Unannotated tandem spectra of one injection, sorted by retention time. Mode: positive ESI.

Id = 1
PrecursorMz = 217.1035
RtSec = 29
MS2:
84.959: 94
90.948: 63
128.971: 73
131.928: 87
143.054: 77
151.928: 70
166.973: 70
174.992: 84
183.958: 160
196.903: 80
211.040: 87
217.104: 999

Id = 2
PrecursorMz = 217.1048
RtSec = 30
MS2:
84.959: 80
101.077: 55
128.061: 67
129.056: 109
138.047: 116
143.028: 80
155.961: 61
174.950: 93
174.991: 74
186.938: 122
190.005: 61
190.954: 55
192.956: 58
193.000: 74
193.131: 96
193.985: 80
194.988: 67
217.103: 999

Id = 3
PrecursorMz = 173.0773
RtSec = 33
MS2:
84.958: 537
125.984: 128
130.963: 95
132.099: 88
136.946: 69
140.961: 88
143.999: 167
149.938: 203
149.979: 111
150.012: 43
150.971: 79
157.006: 75
161.064: 115
162.003: 167
173.078: 999

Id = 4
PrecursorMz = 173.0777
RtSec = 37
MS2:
84.958: 119
90.054: 80
110.109: 69
116.069: 74
125.984: 132
126.029: 66
126.971: 66
132.955: 74
140.033: 69
143.998: 225
148.972: 101
148.999: 127
149.937: 93
150.013: 87
154.004: 82
155.969: 69
162.008: 162
173.078: 999

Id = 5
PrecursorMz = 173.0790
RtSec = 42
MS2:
84.957: 268
119.949: 117
121.002: 82
125.986: 358
126.951: 144
131.913: 97
131.930: 120
142.996: 86
143.995: 276
148.975: 101
149.012: 47
150.012: 117
166.986: 70
173.078: 999

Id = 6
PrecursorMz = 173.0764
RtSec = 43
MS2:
84.958: 448
86.964: 48
103.979: 76
109.102: 148
125.985: 266
138.992: 64
143.995: 315
148.980: 97
149.939: 76
149.995: 64
150.012: 279
155.971: 36
156.941: 85
161.053: 103
162.011: 139
162.999: 70
170.020: 121
173.077: 999

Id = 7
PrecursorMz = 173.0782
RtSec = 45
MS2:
84.959: 338
123.947: 76
125.982: 119
126.952: 54
127.985: 49
131.930: 63
134.970: 81
143.991: 72
144.996: 63
146.997: 54
149.940: 92
150.009: 69
154.941: 52
154.990: 56
156.962: 56
162.006: 99
166.985: 74
173.078: 999

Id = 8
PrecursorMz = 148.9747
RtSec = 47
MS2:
84.959: 999
102.969: 44
118.008: 100
132.002: 78
146.007: 141

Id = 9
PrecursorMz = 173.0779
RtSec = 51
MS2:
84.958: 92
102.969: 92
111.982: 62
117.057: 99
125.985: 329
128.992: 99
129.994: 92
130.964: 103
138.992: 58
144.000: 68
146.032: 79
149.938: 99
150.013: 86
154.991: 55
155.109: 198
155.972: 65
162.003: 127
173.077: 999

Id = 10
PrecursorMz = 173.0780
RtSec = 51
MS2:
84.960: 466
115.975: 66
122.019: 59
125.986: 282
130.964: 49
131.033: 61
131.931: 81
134.946: 79
136.999: 79
137.106: 44
143.993: 238
144.961: 49
155.106: 61
155.976: 79
162.007: 115
163.001: 56
166.982: 71
173.079: 999

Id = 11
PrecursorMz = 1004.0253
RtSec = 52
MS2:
346.387: 117
481.088: 79
491.911: 91
523.952: 121
663.918: 76
710.880: 83
764.190: 125
789.983: 185
790.170: 114
817.704: 79
827.593: 76
830.007: 79
842.811: 83
848.589: 110
899.479: 129
914.914: 83
943.982: 999
945.003: 132

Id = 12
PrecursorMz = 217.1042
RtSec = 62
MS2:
84.961: 118
115.034: 74
119.003: 59
128.992: 64
129.092: 69
149.017: 56
158.005: 64
163.032: 108
183.116: 61
193.004: 69
194.972: 72
195.013: 118
217.103: 999

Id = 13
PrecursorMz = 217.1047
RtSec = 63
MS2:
97.992: 55
125.982: 78
126.091: 88
140.868: 55
146.994: 97
148.002: 84
166.009: 97
166.923: 94
172.093: 110
174.972: 94
174.988: 84
176.981: 71
178.109: 146
192.950: 97
194.941: 68
197.007: 81
210.995: 104
217.104: 999

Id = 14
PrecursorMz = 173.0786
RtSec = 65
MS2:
84.960: 92
121.007: 65
125.982: 136
128.007: 92
131.929: 54
131.950: 57
132.002: 57
140.031: 95
142.956: 49
143.998: 307
150.009: 166
154.952: 60
162.012: 54
165.000: 54
173.077: 999

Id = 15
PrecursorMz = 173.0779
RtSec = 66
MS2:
84.959: 447
102.972: 83
125.950: 59
125.984: 61
131.013: 53
143.962: 66
144.000: 120
149.940: 42
150.012: 92
154.994: 46
156.109: 57
162.000: 55
166.982: 59
167.951: 44
170.094: 24
173.077: 999

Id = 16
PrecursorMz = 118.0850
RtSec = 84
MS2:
115.500: 55
118.085: 999

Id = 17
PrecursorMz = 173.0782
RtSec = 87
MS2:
84.958: 224
101.038: 93
102.972: 58
113.018: 64
121.007: 70
125.986: 189
128.017: 67
132.003: 75
132.958: 52
149.003: 90
150.011: 154
150.972: 58
156.960: 38
162.001: 78
166.975: 84
173.079: 999

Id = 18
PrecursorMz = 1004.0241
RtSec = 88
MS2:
173.075: 127
677.968: 76
776.655: 119
842.219: 100
860.575: 64
894.291: 64
908.750: 92
927.608: 72
943.816: 44
944.004: 999
944.077: 52
945.004: 330
945.135: 44
945.802: 64
947.820: 56

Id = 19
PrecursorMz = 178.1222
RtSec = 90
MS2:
100.982: 119
101.000: 99
119.051: 114
131.001: 346
131.926: 134
132.004: 124
133.086: 134
149.016: 237
150.010: 124
154.997: 148
155.978: 79
158.963: 124
159.006: 143
159.949: 124
160.969: 89
167.021: 247
178.120: 999

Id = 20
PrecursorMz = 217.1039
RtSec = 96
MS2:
81.071: 84
157.025: 78
165.013: 58
191.015: 165
192.995: 70
193.984: 52
194.940: 67
195.018: 168
217.103: 999

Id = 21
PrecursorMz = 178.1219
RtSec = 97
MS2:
84.964: 76
112.036: 110
119.048: 157
132.961: 29
134.938: 27
136.035: 48
148.975: 35
149.015: 33
150.008: 41
152.926: 46
158.970: 51
159.007: 60
159.945: 32
159.967: 33
167.025: 41
169.971: 41
178.121: 999

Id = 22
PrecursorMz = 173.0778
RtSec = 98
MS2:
84.957: 182
115.956: 70
119.004: 87
125.986: 45
128.101: 98
130.026: 76
132.003: 78
142.985: 64
149.002: 131
150.014: 165
162.001: 39
162.054: 50
165.041: 78
167.010: 92
167.973: 62
173.077: 999

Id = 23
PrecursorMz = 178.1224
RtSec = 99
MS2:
91.053: 110
119.051: 129
131.002: 97
132.955: 52
149.018: 63
150.013: 32
155.985: 39
158.003: 30
159.000: 42
160.950: 30
161.003: 32
165.028: 32
167.023: 96
178.121: 999

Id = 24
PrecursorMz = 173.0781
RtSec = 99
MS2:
84.959: 94
87.043: 61
109.086: 74
120.978: 68
121.008: 65
130.964: 94
131.028: 107
132.003: 97
143.997: 78
149.005: 55
149.939: 65
150.014: 268
154.118: 78
162.005: 100
164.975: 103
167.017: 81
167.950: 107
173.080: 999

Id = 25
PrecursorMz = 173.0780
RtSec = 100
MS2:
113.057: 66
121.007: 61
126.092: 64
130.982: 74
131.117: 66
131.930: 61
131.996: 81
150.015: 140
150.985: 51
155.973: 135
173.078: 999

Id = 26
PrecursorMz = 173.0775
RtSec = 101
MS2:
84.959: 161
125.983: 75
128.058: 128
131.997: 89
143.999: 243
150.018: 164
150.963: 86
167.949: 39
173.076: 999

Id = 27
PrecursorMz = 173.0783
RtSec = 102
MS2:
102.970: 54
122.016: 70
131.037: 106
131.925: 46
132.004: 65
149.001: 68
149.941: 103
150.020: 73
151.021: 70
155.020: 87
155.092: 54
173.078: 999

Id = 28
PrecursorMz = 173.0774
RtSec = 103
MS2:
84.959: 66
132.001: 198
132.928: 103
132.950: 51
139.015: 77
150.016: 371
150.073: 51
151.015: 121
158.061: 129
173.079: 999

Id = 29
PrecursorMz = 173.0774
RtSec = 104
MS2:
84.959: 89
105.039: 82
111.853: 58
125.986: 43
126.034: 50
131.052: 54
149.940: 45
150.012: 130
150.140: 22
150.960: 20
173.078: 999

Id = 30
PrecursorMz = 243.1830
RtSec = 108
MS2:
81.072: 62
83.015: 67
102.091: 57
122.025: 39
145.048: 33
160.962: 43
179.023: 61
180.023: 43
180.986: 41
188.069: 38
193.138: 179
202.103: 110
204.117: 35
206.141: 77
215.146: 87
219.016: 46
224.056: 67
243.182: 999

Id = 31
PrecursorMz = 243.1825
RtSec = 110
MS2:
98.024: 85
102.088: 451
103.090: 57
123.114: 341
129.104: 117
162.080: 89
165.054: 71
193.135: 110
200.983: 78
202.128: 92
211.150: 142
219.088: 89
219.879: 46
233.040: 78
243.184: 999

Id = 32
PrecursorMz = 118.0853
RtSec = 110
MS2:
93.957: 110
118.086: 999

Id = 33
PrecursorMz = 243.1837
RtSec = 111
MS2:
81.069: 68
102.073: 80
102.091: 218
103.097: 108
118.999: 54
123.117: 37
173.978: 28
175.042: 49
177.179: 40
195.966: 61
196.142: 98
197.920: 40
200.958: 33
202.102: 42
202.996: 42
243.183: 999

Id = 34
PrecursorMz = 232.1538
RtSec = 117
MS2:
130.046: 107
148.060: 318
155.066: 131
163.975: 135
164.996: 112
174.896: 126
175.987: 140
177.018: 93
181.916: 168
186.145: 247
195.026: 98
201.001: 112
208.047: 126
210.954: 84
213.005: 117
214.107: 345
227.999: 135
232.158: 999

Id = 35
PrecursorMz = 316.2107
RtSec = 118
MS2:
81.069: 27
102.090: 305
103.095: 26
115.037: 75
123.115: 122
125.036: 37
149.060: 107
175.080: 35
184.162: 28
189.086: 27
199.134: 36
207.060: 26
235.990: 28
257.074: 32
276.995: 27
279.932: 33
314.148: 28
316.209: 999

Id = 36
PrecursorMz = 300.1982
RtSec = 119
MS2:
85.065: 41
123.107: 78
124.080: 56
143.093: 57
145.051: 84
146.054: 37
193.136: 228
202.111: 64
205.121: 56
216.122: 301
217.123: 62
217.162: 38
231.138: 84
245.150: 88
250.124: 46
250.164: 62
275.257: 49
300.199: 999

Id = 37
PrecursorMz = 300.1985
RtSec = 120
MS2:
84.084: 32
102.091: 350
115.037: 69
123.115: 183
140.143: 33
143.093: 123
145.048: 70
156.104: 33
188.067: 36
193.098: 34
193.138: 582
202.109: 108
216.121: 137
217.114: 45
223.064: 56
240.053: 32
245.147: 45
300.199: 999

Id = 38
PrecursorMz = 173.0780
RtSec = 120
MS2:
84.953: 101
104.008: 55
107.046: 72
121.981: 104
132.004: 162
133.005: 90
133.925: 61
147.990: 55
150.016: 249
160.026: 96
173.078: 999

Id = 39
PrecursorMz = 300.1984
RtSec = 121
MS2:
102.093: 85
115.036: 90
123.001: 23
123.116: 127
126.052: 21
160.068: 43
165.110: 30
166.157: 27
173.137: 35
193.139: 324
202.109: 123
206.142: 24
216.117: 47
217.128: 38
233.773: 35
264.005: 24
285.131: 24
300.199: 999

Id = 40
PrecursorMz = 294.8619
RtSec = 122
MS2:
102.089: 267
123.116: 815
130.999: 178
159.067: 280
192.939: 159
193.137: 490
198.800: 197
202.108: 433
216.124: 274
220.966: 172
223.815: 255
230.978: 172
232.048: 197
238.037: 165
251.187: 229
291.095: 210
293.243: 204
294.864: 999

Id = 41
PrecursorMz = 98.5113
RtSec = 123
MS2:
77.996: 482
87.004: 963
88.024: 500
96.010: 999

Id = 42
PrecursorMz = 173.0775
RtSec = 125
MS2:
86.095: 68
90.895: 33
91.960: 37
107.950: 63
108.914: 39
128.106: 155
131.029: 79
132.007: 63
132.101: 35
133.968: 49
145.001: 37
145.038: 33
148.979: 45
150.012: 294
151.992: 40
156.104: 68
161.065: 42
173.076: 999

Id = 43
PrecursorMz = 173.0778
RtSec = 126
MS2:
86.097: 33
102.970: 46
122.019: 35
128.105: 114
131.929: 80
132.098: 94
143.997: 36
148.976: 50
149.970: 38
150.013: 214
150.936: 31
150.973: 36
156.099: 75
157.012: 58
166.987: 35
167.949: 36
168.987: 40
173.078: 999

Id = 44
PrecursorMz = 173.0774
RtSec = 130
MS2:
76.040: 194
81.069: 55
89.069: 37
99.080: 130
122.017: 39
126.024: 30
128.106: 48
130.986: 25
131.925: 25
132.001: 30
143.996: 52
145.073: 28
149.931: 52
150.013: 73
155.110: 49
156.962: 30
167.016: 28
173.076: 999

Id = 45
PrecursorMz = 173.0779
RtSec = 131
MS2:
76.038: 147
99.076: 47
100.082: 36
122.022: 40
125.986: 30
131.928: 65
131.998: 29
132.952: 34
144.998: 39
148.974: 26
149.949: 39
150.014: 280
151.932: 43
154.952: 28
162.058: 50
166.016: 42
168.027: 35
173.078: 999

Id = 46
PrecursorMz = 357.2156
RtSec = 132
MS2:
102.091: 51
115.038: 49
123.116: 213
130.048: 54
143.072: 90
143.095: 227
145.050: 61
159.065: 64
202.109: 242
216.124: 295
228.113: 90
249.741: 51
250.153: 335
257.121: 66
296.881: 75
341.250: 54
355.248: 98
357.215: 999

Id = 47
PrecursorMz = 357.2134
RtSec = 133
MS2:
123.115: 80
126.054: 32
136.089: 38
143.095: 141
145.049: 39
152.147: 34
159.064: 34
202.104: 82
205.944: 39
216.123: 366
229.123: 32
245.147: 38
250.155: 565
251.157: 104
284.183: 33
324.216: 32
355.239: 81
357.213: 999

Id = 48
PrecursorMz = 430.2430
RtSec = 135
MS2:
81.068: 20
84.086: 15
101.017: 11
115.036: 15
123.117: 111
124.118: 20
128.107: 11
144.069: 11
159.064: 28
176.090: 34
216.086: 20
216.121: 467
217.128: 56
242.135: 39
256.189: 15
256.898: 13
410.982: 11
430.243: 999

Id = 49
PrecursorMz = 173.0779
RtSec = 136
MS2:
117.056: 51
131.927: 39
132.004: 128
149.934: 31
150.012: 131
150.896: 62
171.061: 67
173.078: 999

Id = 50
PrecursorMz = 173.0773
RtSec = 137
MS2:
102.968: 40
113.940: 40
132.003: 109
139.113: 47
140.031: 49
148.973: 59
149.946: 43
150.014: 200
154.072: 61
163.035: 61
167.014: 43
167.952: 47
173.077: 999

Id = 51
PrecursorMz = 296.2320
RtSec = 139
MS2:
81.069: 17
83.060: 81
84.064: 23
95.061: 10
112.085: 33
124.087: 262
131.051: 10
184.107: 213
185.108: 19
198.016: 12
247.971: 14
248.933: 11
249.056: 13
251.130: 10
255.124: 11
271.129: 10
292.113: 15
296.232: 999

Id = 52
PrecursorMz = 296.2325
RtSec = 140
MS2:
83.060: 63
95.060: 50
102.055: 26
112.083: 35
124.086: 228
125.091: 24
136.922: 12
166.098: 20
184.108: 224
185.112: 31
214.010: 10
214.173: 10
225.900: 10
242.038: 16
243.016: 13
249.072: 10
254.050: 10
296.233: 999

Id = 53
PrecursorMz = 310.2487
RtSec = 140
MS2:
97.074: 161
109.076: 151
126.100: 124
138.104: 283
146.089: 50
159.062: 47
164.941: 53
198.123: 262
199.131: 40
221.039: 38
224.130: 38
229.063: 47
245.075: 46
250.154: 46
256.065: 38
258.058: 43
274.097: 55
310.248: 999

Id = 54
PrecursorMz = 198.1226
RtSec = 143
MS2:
82.943: 85
97.076: 112
109.074: 173
115.960: 115
126.101: 112
128.095: 64
128.954: 112
138.100: 284
158.001: 71
166.063: 112
173.969: 75
174.972: 220
179.045: 64
195.033: 68
198.124: 999

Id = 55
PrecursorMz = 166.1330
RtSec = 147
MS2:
82.065: 58
84.059: 60
84.079: 999
84.961: 73
87.069: 201
110.068: 412
114.087: 133
125.987: 138
130.088: 733
131.081: 85
142.086: 251
143.997: 181
144.043: 78
145.065: 70
155.120: 98
156.100: 434
157.112: 60
159.111: 108

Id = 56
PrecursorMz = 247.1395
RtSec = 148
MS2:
128.019: 102
128.069: 182
130.097: 200
142.083: 231
149.004: 71
156.995: 65
161.097: 62
166.042: 62
168.096: 111
172.995: 89
176.119: 62
186.085: 96
188.078: 71
205.009: 77
210.934: 43
230.116: 46
247.137: 999

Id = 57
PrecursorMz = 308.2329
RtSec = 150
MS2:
95.059: 318
102.052: 47
136.088: 155
192.032: 29
205.020: 33
214.182: 59
215.083: 39
220.049: 76
249.092: 29
249.953: 30
250.052: 54
265.994: 46
267.936: 29
274.095: 47
275.037: 34
287.955: 51
292.103: 46
308.232: 999

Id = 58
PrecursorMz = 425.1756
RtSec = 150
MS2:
132.009: 228
136.077: 58
143.090: 58
146.027: 89
154.000: 67
160.058: 87
163.983: 55
174.015: 62
192.031: 527
202.183: 87
211.103: 55
223.045: 60
262.976: 58
304.155: 286
305.171: 57
339.207: 55
341.185: 62
425.177: 999

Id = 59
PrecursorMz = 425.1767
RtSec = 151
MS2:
90.052: 53
122.030: 53
132.008: 62
151.982: 39
192.034: 335
202.175: 86
240.994: 63
258.139: 39
258.174: 35
263.004: 48
304.162: 136
312.980: 38
313.204: 37
360.919: 38
363.437: 38
371.939: 45
415.956: 38
425.177: 999

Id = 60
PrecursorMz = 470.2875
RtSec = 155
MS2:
115.034: 82
142.083: 388
154.086: 97
185.932: 138
244.989: 71
254.214: 726
255.212: 82
310.982: 76
313.939: 76
325.013: 118
325.094: 76
328.280: 91
358.144: 85
359.920: 76
371.209: 76
395.674: 73
456.356: 129
470.285: 999

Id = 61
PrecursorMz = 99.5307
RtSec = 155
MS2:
87.004: 999
88.023: 588
89.941: 338
90.948: 162
96.007: 558
97.008: 661

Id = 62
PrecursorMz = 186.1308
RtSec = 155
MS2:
81.057: 105
95.014: 71
114.973: 83
121.099: 45
127.094: 105
145.101: 158
147.072: 105
159.989: 109
161.099: 143
162.034: 86
163.116: 661
164.113: 176
167.018: 101
167.103: 195
181.124: 958
186.131: 999

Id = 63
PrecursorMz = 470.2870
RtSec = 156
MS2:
142.087: 237
196.966: 68
229.118: 96
254.167: 75
254.210: 999
255.216: 73
261.044: 83
300.144: 75
305.910: 99
322.224: 81
356.907: 73
357.028: 140
368.947: 86
390.070: 83
438.440: 73
438.686: 83
454.199: 75
470.289: 887

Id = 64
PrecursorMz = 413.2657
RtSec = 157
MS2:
142.086: 327
143.090: 42
144.063: 40
241.117: 57
254.211: 896
255.214: 97
375.187: 25
411.225: 19
411.314: 28
413.263: 999

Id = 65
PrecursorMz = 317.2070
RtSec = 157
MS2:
116.068: 39
142.048: 50
144.043: 28
144.065: 478
145.059: 157
146.045: 261
158.080: 89
159.076: 82
187.064: 26
188.053: 37
204.087: 87
205.082: 124
237.030: 25
237.992: 27
254.173: 31
258.176: 46
270.208: 32
317.208: 999

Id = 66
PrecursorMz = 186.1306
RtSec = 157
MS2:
90.046: 76
93.031: 87
95.057: 93
103.056: 134
121.067: 52
129.971: 96
136.930: 82
146.062: 79
149.007: 67
159.013: 58
163.085: 64
163.114: 999
169.081: 76
178.997: 73
180.020: 125
181.086: 73
181.125: 140
181.960: 87

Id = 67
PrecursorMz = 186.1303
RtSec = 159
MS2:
75.027: 310
77.003: 68
79.022: 107
93.035: 78
96.015: 107
116.970: 86
127.092: 114
140.990: 78
145.102: 61
146.995: 61
162.098: 121
163.115: 999
164.976: 86
165.112: 71
181.128: 282
181.942: 54
182.086: 82
186.131: 521

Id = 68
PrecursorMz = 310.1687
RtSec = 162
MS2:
130.999: 26
137.832: 31
138.020: 999
140.016: 37
140.998: 27
153.004: 32
171.019: 30
198.043: 382
199.049: 47
200.042: 53
208.048: 28
214.953: 29
253.911: 28
281.900: 25
288.037: 27
300.061: 33
306.239: 26
310.169: 824

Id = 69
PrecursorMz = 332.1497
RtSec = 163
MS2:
84.044: 96
149.061: 66
160.003: 400
194.040: 61
210.036: 59
211.025: 94
220.020: 66
223.947: 61
227.202: 89
230.046: 82
233.134: 68
238.033: 68
249.242: 80
284.014: 75
305.988: 68
307.220: 80
310.174: 63
332.147: 999

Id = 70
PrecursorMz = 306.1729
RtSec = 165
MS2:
105.000: 341
111.121: 48
113.130: 272
114.134: 55
130.034: 45
148.042: 96
159.011: 47
176.031: 108
176.961: 47
177.022: 313
192.091: 55
194.045: 127
217.117: 122
223.116: 47
260.160: 50
289.150: 163
304.211: 78
306.172: 999

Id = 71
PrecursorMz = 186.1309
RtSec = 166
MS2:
75.029: 64
79.021: 73
97.988: 81
118.072: 67
127.089: 157
128.099: 73
141.958: 78
142.076: 67
143.955: 70
145.103: 302
162.012: 131
163.112: 999
164.115: 157
164.985: 105
170.086: 81
181.126: 555
182.125: 93
186.130: 703

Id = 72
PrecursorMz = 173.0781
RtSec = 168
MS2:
102.971: 72
114.056: 46
131.108: 60
131.934: 75
132.003: 41
132.076: 43
132.888: 120
146.062: 43
149.023: 75
149.945: 60
150.013: 140
155.975: 91
167.947: 41
168.021: 87
170.069: 72
173.077: 999

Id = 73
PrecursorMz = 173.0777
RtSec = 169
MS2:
99.006: 62
112.911: 56
126.030: 76
131.929: 25
132.003: 113
133.923: 47
146.990: 62
148.022: 64
149.938: 35
150.009: 101
150.944: 37
173.077: 999

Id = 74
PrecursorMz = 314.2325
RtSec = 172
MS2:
84.078: 76
114.093: 125
142.087: 890
143.088: 121
149.055: 109
156.101: 100
200.982: 94
202.111: 182
215.027: 79
237.092: 73
247.112: 118
248.081: 100
249.047: 100
262.951: 91
268.236: 118
273.934: 91
312.248: 70
314.230: 999

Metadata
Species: Mus musculus
MS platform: Bruker impact HD (Q-TOF)
Preparation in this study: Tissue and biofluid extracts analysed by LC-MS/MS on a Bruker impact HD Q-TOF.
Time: embryonic day 17.5
Study: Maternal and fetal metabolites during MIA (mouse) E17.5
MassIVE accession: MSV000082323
